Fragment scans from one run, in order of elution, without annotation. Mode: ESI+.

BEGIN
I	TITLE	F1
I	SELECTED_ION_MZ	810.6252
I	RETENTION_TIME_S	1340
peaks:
pk 104.1073 7
pk 184.0733 100
pk 522.3800 25
pk 808.5899 16
pk 810.6218 95
END

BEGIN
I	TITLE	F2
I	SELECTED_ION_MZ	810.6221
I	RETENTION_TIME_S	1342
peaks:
pk 104.1066 6
pk 184.0735 100
pk 236.1493 29
pk 524.3967 15
pk 810.6215 81
END

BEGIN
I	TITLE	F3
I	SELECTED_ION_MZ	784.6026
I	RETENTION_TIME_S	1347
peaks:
pk 184.0733 100
pk 236.1496 27
pk 500.3951 17
pk 522.3823 9
pk 784.6064 84
END

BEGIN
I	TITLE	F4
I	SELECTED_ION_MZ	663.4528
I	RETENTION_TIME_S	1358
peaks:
pk 307.1082 4
pk 383.1416 20
pk 439.2035 65
pk 495.2658 93
pk 551.3297 14
pk 607.3895 23
pk 663.4510 100
END

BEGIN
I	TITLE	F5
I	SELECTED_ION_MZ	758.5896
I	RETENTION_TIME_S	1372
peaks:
pk 85.0291 3
pk 101.0704 25
pk 184.0729 64
pk 236.1490 37
pk 474.3794 32
pk 758.5884 100
END

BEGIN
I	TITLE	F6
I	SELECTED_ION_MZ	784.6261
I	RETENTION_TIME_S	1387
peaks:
pk 86.0965 5
pk 184.0732 100
pk 276.2692 29
pk 294.2791 5
pk 766.6204 15
pk 782.5678 8
END

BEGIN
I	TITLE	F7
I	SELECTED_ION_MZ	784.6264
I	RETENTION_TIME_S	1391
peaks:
pk 86.0969 5
pk 184.0729 100
pk 276.2686 33
pk 604.5665 6
pk 766.6165 18
pk 782.5678 8
END

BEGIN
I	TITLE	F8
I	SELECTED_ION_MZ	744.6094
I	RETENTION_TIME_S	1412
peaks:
pk 86.0969 4
pk 184.0731 100
pk 460.4004 11
pk 742.5719 15
pk 744.6096 17
END

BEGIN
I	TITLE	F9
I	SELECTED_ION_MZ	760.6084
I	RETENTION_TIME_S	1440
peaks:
pk 86.0963 5
pk 184.0730 100
pk 236.1487 11
pk 758.5689 18
pk 760.6050 34
END

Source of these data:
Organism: Orbicella faveolata
Mass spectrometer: impact II
Preparation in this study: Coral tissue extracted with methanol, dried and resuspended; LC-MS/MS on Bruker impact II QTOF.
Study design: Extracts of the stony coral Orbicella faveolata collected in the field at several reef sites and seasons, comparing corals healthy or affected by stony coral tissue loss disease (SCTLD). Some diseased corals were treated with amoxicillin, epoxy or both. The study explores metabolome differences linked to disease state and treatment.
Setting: Sand
Material: coral tissue extract
Time: Fall
Health: healthy (SCTLD absent)
Data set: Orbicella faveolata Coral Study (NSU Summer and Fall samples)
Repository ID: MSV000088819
